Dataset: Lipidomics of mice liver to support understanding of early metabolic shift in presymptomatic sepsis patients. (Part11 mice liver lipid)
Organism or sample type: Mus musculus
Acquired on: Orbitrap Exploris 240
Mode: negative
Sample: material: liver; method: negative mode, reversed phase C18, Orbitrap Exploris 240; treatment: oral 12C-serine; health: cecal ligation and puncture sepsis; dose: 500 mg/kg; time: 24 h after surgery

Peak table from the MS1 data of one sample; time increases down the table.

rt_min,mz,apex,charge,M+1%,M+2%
8.69,900.496,6.5e4,-,-,-
8.70,894.481,1.2e5,-,-,-
8.71,752.523,1.5e5,1,45,-
8.71,446.906,7.4e4,-,-,-
8.71,232.915,6.7e4,-,-,-
8.72,310.931,1.8e5,-,-,-
8.74,378.918,1.4e5,-,-,-
8.74,709.551,9.8e4,1,43,-
8.75,372.901,1.8e5,-,-,-
8.77,288.936,2.3e5,-,-,-
8.77,884.562,1.4e5,1,54,17
8.81,838.596,2.5e5,1,51,14
8.81,913.581,1.0e5,-,-,-
8.81,946.533,7.0e4,-,-,-
8.84,887.565,3.0e5,1,57,18
8.84,502.859,1.2e5,-,-,-
8.86,207.837,2.5e5,-,-,-
8.86,570.846,1.2e5,-,-,-
8.89,774.325,1.1e5,1,44,93
8.90,434.872,1.2e5,-,-,-
8.90,209.834,9.2e4,-,-,-
8.90,303.939,6.8e4,-,-,-
8.91,775.458,9.3e4,1,53,-
8.92,852.470,1.4e5,-,-,-
8.92,1085.128,9.0e4,-,-,-
8.92,263.889,8.9e4,-,-,-
8.92,1088.127,6.7e4,-,-,-
8.93,790.499,2.2e5,1,48,16
8.94,842.591,1.3e5,-,-,-
8.94,920.457,8.4e4,1,69,-
8.94,858.486,7.2e4,-,-,-
8.96,853.473,6.4e4,-,-,-
8.97,203.082,8.3e4,-,-,-
8.97,922.577,6.3e4,1,57,-
8.98,1144.526,1.8e5,1,66,-
8.98,843.590,1.1e5,-,-,-
8.98,1012.569,7.6e4,-,-,-
8.98,1212.513,7.3e4,-,-,-
8.98,1000.521,7.0e4,1,65,-
8.98,253.960,6.1e4,-,-,-
8.99,788.580,1.5e5,-,-,-
8.99,225.002,6.8e4,-,-,-
9.00,895.581,1.7e5,1,54,-
9.00,1138.507,1.6e5,1,55,40
9.00,1066.511,1.1e5,1,65,56
9.00,1082.554,1.1e5,1,78,-
9.00,1087.128,1.0e5,-,-,-
9.00,1086.129,9.3e4,-,-,-
9.00,1030.539,8.7e4,1,98,-
9.00,1021.199,8.6e4,1,101,-
9.00,993.575,7.9e4,1,54,-
9.00,1020.519,7.6e4,-,-,-
9.00,495.244,7.2e4,-,-,-
9.00,729.106,6.4e4,1,61,-
9.00,1160.497,6.1e4,1,87,67
9.01,817.158,3.1e5,1,67,56
9.01,930.554,2.6e5,1,49,19
9.01,936.550,2.1e5,1,54,51
9.01,962.553,1.5e5,1,94,36
9.01,491.359,1.4e5,-,-,-
9.01,728.108,7.9e4,-,-,-
9.01,1207.498,7.7e4,1,42,-
9.01,1134.498,7.2e4,-,-,-
9.01,1060.560,7.1e4,1,65,-
9.01,1040.568,6.5e4,1,72,-
9.01,1025.161,6.4e4,1,101,99
9.02,998.524,1.3e5,1,63,-
9.02,1004.538,1.1e5,1,47,52
9.02,1014.504,8.7e4,-,-,-
9.02,1092.509,7.5e4,1,86,85
9.02,945.184,7.2e4,1,72,56
9.02,909.206,7.0e4,1,54,-
9.02,1274.481,6.6e4,1,90,-
9.02,201.071,6.5e4,-,-,-
9.03,992.571,1.1e5,-,-,-
9.04,1206.495,1.2e5,-,-,-
9.04,789.584,8.5e4,-,-,-
9.04,882.480,8.3e4,-,-,-
9.04,300.003,7.4e4,-,-,-
9.04,1026.526,6.4e4,1,74,-
9.05,727.108,1.4e5,-,-,-
9.05,907.207,8.0e4,1,84,-
9.05,1023.198,7.8e4,-,-,-
9.05,943.184,7.2e4,-,-,-
9.06,820.511,1.4e5,1,40,18
9.06,791.542,1.3e5,-,-,-
9.09,905.610,1.7e5,1,34,-
9.09,914.535,1.3e5,-,-,-
9.09,728.523,1.2e5,1,58,-
9.09,274.960,8.5e4,-,-,-
9.10,908.517,1.9e5,1,51,22
9.11,352.854,9.2e4,-,-,-
9.12,904.606,2.7e5,-,-,-
9.12,816.516,8.4e4,-,-,-
9.13,834.525,8.9e4,1,69,63
9.13,226.966,7.6e4,-,-,-
9.13,830.523,6.5e4,1,50,-
9.14,838.559,1.4e5,1,49,-
9.14,976.505,1.2e5,1,53,19
9.15,769.539,6.3e4,-,-,-
9.16,220.814,6.7e4,-,-,-
9.19,1044.493,6.6e4,-,-,-
9.20,814.596,6.6e4,1,55,-
9.27,299.866,6.0e4,-,-,-
9.32,854.591,2.5e5,1,59,-
9.32,774.544,7.2e4,1,54,-
9.33,254.957,1.7e5,-,-,-
9.34,790.539,2.6e5,1,57,-
9.34,699.516,6.6e4,-,-,-
9.36,257.955,9.2e4,-,-,-
9.36,1116.501,7.5e4,-,-,-
9.36,342.051,6.8e4,-,-,-
9.36,1268.455,5.9e4,-,-,-
9.36,1148.452,5.9e4,-,-,-
9.37,1154.469,6.0e4,1,85,-
9.38,1064.491,2.5e5,-,-,-
9.38,698.512,1.5e5,-,-,-
9.38,1063.487,9.2e4,-,-,-
9.38,878.509,7.8e4,-,-,-
9.38,947.508,7.8e4,-,-,-
9.38,1201.469,6.8e4,-,-,-
9.40,204.974,2.5e5,-,-,-
9.40,857.541,2.4e5,1,34,-
9.40,1060.482,1.1e5,1,65,-
9.40,203.082,1.0e5,-,-,-
9.40,1086.483,9.8e4,-,-,-
9.40,941.495,7.8e4,-,-,-
9.40,1134.485,6.4e4,-,-,-
9.40,1088.486,6.3e4,-,-,-
9.41,252.997,2.9e5,-,-,-
9.41,957.532,1.2e5,-,-,-
9.41,208.977,1.2e5,-,-,-
9.41,239.903,9.7e4,-,-,-
9.41,967.555,7.8e4,-,-,-
9.41,914.494,6.8e4,-,-,-
9.42,821.565,3.3e5,1,46,14
9.42,797.550,1.4e5,1,28,-
9.42,1008.474,1.3e5,-,-,-
9.42,1019.503,1.2e5,-,-,-
9.42,347.020,9.2e4,-,-,-
9.42,825.473,8.1e4,1,56,-
9.42,1076.460,7.8e4,-,-,-
9.42,744.557,6.6e4,1,68,-
9.42,1054.462,6.2e4,1,60,-
9.42,1216.438,5.9e4,1,58,-
9.43,888.537,3.0e5,1,77,-
9.43,924.509,2.9e5,1,45,-
9.43,918.555,2.6e5,1,72,37
9.43,930.521,1.7e5,1,52,51
9.43,1009.546,1.6e5,1,39,-
9.43,940.490,1.4e5,-,-,-
9.43,1200.468,1.3e5,-,-,-
9.43,1034.537,1.3e5,1,46,-
9.43,987.547,1.1e5,-,-,-
9.43,1086.129,9.5e4,-,-,-
9.43,951.519,9.1e4,-,-,-
9.43,211.949,8.6e4,-,-,-
9.43,1139.500,8.5e4,1,35,-
9.43,1048.513,7.3e4,1,91,52
9.43,467.189,6.2e4,-,-,-
9.44,1070.508,3.5e5,1,53,-
9.44,1132.478,2.3e5,1,59,-
9.44,271.007,2.3e5,-,-,-
9.44,956.523,2.3e5,-,-,-
9.44,992.494,2.2e5,-,-,-
9.44,727.108,1.6e5,-,-,-
9.44,1065.495,1.5e5,-,-,-
9.44,1087.128,1.0e5,1,63,-
9.44,842.591,7.9e4,-,-,-
9.44,998.510,7.2e4,-,-,-
9.44,817.553,6.6e4,-,-,-
9.44,260.932,6.2e4,-,-,-
9.44,300.013,6.2e4,-,-,-
9.44,460.104,6.2e4,-,-,-
9.44,948.507,6.1e4,-,-,-
9.45,966.549,1.5e5,-,-,-
9.45,1018.494,1.4e5,-,-,-
9.45,908.208,1.2e5,-,-,-
9.45,805.479,9.7e4,-,-,-
9.45,1024.510,8.3e4,1,71,-
9.45,954.505,7.7e4,1,47,-
9.45,1194.450,6.9e4,-,-,-
9.46,1085.127,1.0e5,-,-,-
9.46,890.549,9.7e4,-,-,-
9.46,1087.489,8.6e4,-,-,-
9.46,950.508,8.5e4,-,-,-
9.46,222.028,8.4e4,-,-,-
9.46,1096.510,7.4e4,-,-,-
9.46,1262.436,6.9e4,-,-,-
9.47,982.134,1.2e5,1,44,38
9.47,993.498,1.0e5,-,-,-
9.47,1020.499,1.0e5,-,-,-
9.47,980.134,9.7e4,1,72,-
9.48,728.108,1.6e5,1,64,28
9.48,1004.526,1.4e5,-,-,-
9.48,907.207,1.3e5,-,-,-
9.48,946.504,1.2e5,-,-,-
9.48,909.206,1.1e5,1,67,28
9.48,1009.478,7.8e4,-,-,-
9.48,1066.496,7.4e4,-,-,-
9.48,1122.452,7.4e4,-,-,-
9.48,1072.514,6.9e4,-,-,-
9.49,1138.498,1.4e5,-,-,-
9.49,1062.481,6.4e4,-,-,-
9.50,222.985,7.6e4,-,-,-
9.50,977.170,6.0e4,-,-,-
9.52,1021.199,1.3e5,1,93,72
9.52,943.183,1.1e5,1,82,97
9.52,921.150,8.0e4,1,70,57
9.52,440.910,6.0e4,-,-,-
9.53,933.215,6.9e4,1,73,-
9.55,972.105,7.1e4,1,79,-
9.55,970.109,6.5e4,-,-,-
9.55,978.171,6.2e4,1,75,-
9.56,827.628,1.0e5,1,41,-
9.56,255.822,8.1e4,-,-,-
9.57,257.819,9.2e4,-,-,-
9.58,913.582,1.5e5,1,55,-
9.59,788.544,1.4e5,-,-,-
9.59,754.539,7.2e4,-,-,-
9.61,595.487,2.3e5,-,-,-
9.61,767.542,1.8e5,1,38,-
9.61,601.507,1.0e5,-,-,-
9.62,661.369,2.5e5,1,40,57
9.62,696.487,9.6e4,-,-,-
9.62,624.479,7.5e4,-,-,-
9.62,682.431,7.0e4,-,-,-
9.62,1116.511,6.8e4,-,-,-
9.62,366.911,6.8e4,-,-,-
9.64,671.398,2.7e5,-,-,-
9.64,673.396,1.1e5,1,48,-
9.64,608.507,9.1e4,-,-,-
9.65,766.539,3.7e5,-,-,-
9.65,1056.472,2.0e5,-,-,-
9.65,596.491,9.3e4,-,-,-
9.65,789.547,8.2e4,-,-,-
9.65,1186.429,6.4e4,-,-,-
9.65,1084.555,5.9e4,-,-,-
9.65,1104.474,5.9e4,-,-,-
9.66,681.427,1.6e5,-,-,-
9.66,907.559,1.5e5,-,-,-
9.66,536.504,1.0e5,-,-,-
9.66,1016.568,9.9e4,1,56,-
9.66,203.074,7.6e4,-,-,-
9.66,697.489,7.0e4,-,-,-
9.66,1183.497,6.7e4,-,-,-
9.66,1004.458,6.4e4,-,-,-
9.66,976.521,6.2e4,-,-,-
9.66,621.521,6.1e4,-,-,-
9.67,1050.455,1.8e5,1,54,-
9.67,203.087,1.8e5,-,-,-
9.67,239.949,1.7e5,-,-,-
9.67,1114.507,1.7e5,1,42,-
9.67,1118.442,1.3e5,1,55,-
9.67,672.401,1.3e5,-,-,-
9.67,1058.553,1.1e5,-,-,-
9.67,936.469,9.8e4,-,-,-
9.67,201.071,9.5e4,-,-,-
9.67,1036.560,7.7e4,-,-,-
9.67,1074.525,7.0e4,-,-,-
9.67,1126.474,6.7e4,-,-,-
9.67,585.520,6.6e4,-,-,-
9.67,1034.478,6.3e4,-,-,-
9.68,1120.523,1.8e5,-,-,-
9.68,974.522,1.8e5,-,-,-
9.68,847.564,1.1e5,-,-,-
9.68,972.509,1.1e5,-,-,-
9.68,1250.482,7.2e4,-,-,-
9.68,855.702,6.5e4,-,-,-
9.68,994.438,6.1e4,1,76,-
9.68,977.470,6.1e4,-,-,-
9.69,906.556,3.1e5,-,-,-
9.69,888.504,2.8e5,1,49,19
9.69,904.519,1.9e5,-,-,-
9.69,875.510,1.6e5,1,48,-
9.69,978.459,1.2e5,1,57,34
9.69,1124.460,1.0e5,-,-,-
9.69,988.569,7.6e4,1,83,-
9.69,1043.514,6.7e4,1,95,-
9.70,952.513,2.1e5,1,60,-
9.70,871.581,2.0e5,-,-,-
9.70,938.553,1.8e5,1,77,-
9.70,968.571,1.7e5,-,-,-
9.70,850.496,1.2e5,1,45,-
9.70,942.487,1.0e5,-,-,-
9.70,1045.519,9.5e4,-,-,-
9.70,935.466,8.7e4,-,-,-
9.70,833.600,8.5e4,-,-,-
9.70,1060.567,8.2e4,-,-,-
9.70,853.535,7.8e4,-,-,-
9.70,1049.455,7.4e4,-,-,-
9.70,461.116,7.1e4,-,-,-
9.70,1005.466,6.9e4,1,85,-
9.70,1102.465,6.7e4,-,-,-
9.70,937.481,6.5e4,-,-,-
9.70,1041.520,6.1e4,-,-,-
9.71,491.359,2.4e5,1,36,-
9.71,994.501,1.4e5,1,79,-
9.71,1085.129,1.2e5,1,100,97
9.71,1007.546,6.9e4,-,-,-
9.71,1000.523,6.5e4,-,-,-
9.72,913.552,1.2e5,-,-,-
9.72,858.606,9.6e4,-,-,-
9.72,981.541,6.7e4,-,-,-
9.73,848.497,2.2e5,1,60,-
9.73,905.523,1.2e5,-,-,-
9.73,1059.563,1.0e5,-,-,-
9.73,1054.541,9.1e4,-,-,-
9.73,916.485,7.5e4,-,-,-
9.73,593.122,7.1e4,-,-,-
9.73,344.135,6.5e4,-,-,-
9.73,1037.562,6.3e4,-,-,-
9.73,861.535,6.2e4,-,-,-
9.74,874.501,1.9e5,-,-,-
9.74,910.485,1.6e5,1,55,-
9.74,1006.538,1.2e5,-,-,-
9.74,914.550,1.2e5,1,55,-
9.74,969.574,1.1e5,-,-,-
9.74,1057.475,1.1e5,1,82,-
9.74,975.526,8.9e4,-,-,-
9.74,938.473,8.9e4,-,-,-
9.74,522.195,7.7e4,-,-,-
9.74,449.312,7.7e4,-,-,-
9.75,898.578,2.9e5,-,-,-
9.75,912.549,2.2e5,-,-,-
9.75,1182.494,1.3e5,-,-,-
9.75,1121.528,1.0e5,-,-,-
9.75,961.552,9.1e4,-,-,-
9.75,1068.511,8.6e4,-,-,-
9.75,943.495,6.3e4,-,-,-
9.75,972.455,6.2e4,-,-,-
9.75,908.559,6.0e4,-,-,-
9.77,1042.511,1.1e5,-,-,-
9.77,980.536,8.7e4,-,-,-
9.77,992.572,8.0e4,-,-,-
9.77,973.511,6.5e4,-,-,-
9.78,512.166,1.2e5,-,-,-
9.78,872.578,1.1e5,-,-,-
9.78,820.562,8.7e4,-,-,-
9.78,1110.498,6.2e4,-,-,-
9.79,308.908,9.7e4,-,-,-
9.79,963.118,8.4e4,-,-,-
9.80,977.152,7.6e4,-,-,-
9.80,884.541,6.5e4,1,66,-
9.82,964.119,6.2e4,-,-,-
9.83,965.117,6.8e4,1,67,40
9.83,1038.120,5.9e4,1,77,-
9.84,948.593,1.1e5,1,53,-
9.84,492.109,1.0e5,-,-,-
9.84,494.106,9.7e4,1,30,-
9.84,231.917,7.0e4,-,-,-
9.84,725.442,6.7e4,1,32,-
9.84,775.549,6.5e4,-,-,-
9.85,274.960,8.5e4,-,-,-
9.88,226.966,7.7e4,-,-,-
9.89,378.918,1.3e5,-,-,-
9.90,255.822,1.2e5,-,-,-
9.90,570.846,1.1e5,-,-,-
9.90,248.900,1.0e5,-,-,-
9.91,724.309,8.1e4,1,55,107
9.92,372.901,1.8e5,-,-,-
9.92,261.892,1.3e5,-,-,-
9.92,294.885,1.1e5,-,-,-
9.93,221.842,2.7e5,-,-,-
9.93,207.837,1.8e5,-,-,-
9.93,205.840,1.7e5,-,-,-
9.93,257.819,1.2e5,-,-,-
9.93,576.863,7.9e4,-,-,-
9.93,209.834,7.8e4,-,-,-
9.93,638.834,6.8e4,-,-,-
9.94,440.889,2.2e5,-,-,-
9.94,310.931,1.7e5,-,-,-
9.94,508.876,1.4e5,-,-,-
9.94,434.872,1.2e5,-,-,-
9.94,321.904,8.0e4,-,-,-
9.94,232.915,6.5e4,-,-,-
9.95,502.859,1.1e5,-,-,-
9.99,217.866,1.0e5,-,-,-
10.00,313.968,6.2e4,-,-,-
10.01,835.529,6.4e4,-,-,-
10.01,342.051,5.9e4,-,-,-
10.02,748.528,6.7e4,-,-,-
10.03,1088.497,6.3e4,-,-,-
10.04,203.087,1.6e5,-,-,-
10.04,1098.531,8.2e4,-,-,-
10.04,834.526,8.1e4,-,-,-
10.04,896.496,7.8e4,1,52,-
10.04,222.985,7.1e4,-,-,-
10.04,1075.532,6.2e4,-,-,-
10.04,1148.466,6.1e4,-,-,-
10.05,945.573,2.0e5,-,-,-
10.05,1018.511,2.0e5,1,68,48
10.05,957.541,1.1e5,1,73,-
10.05,203.074,1.0e5,-,-,-
10.05,201.071,8.6e4,-,-,-
10.05,1024.525,7.2e4,1,59,-
10.05,449.312,6.5e4,-,-,-
10.06,207.976,3.7e5,-,-,-
10.06,915.560,2.8e5,-,-,-
10.06,555.384,2.7e5,1,46,-
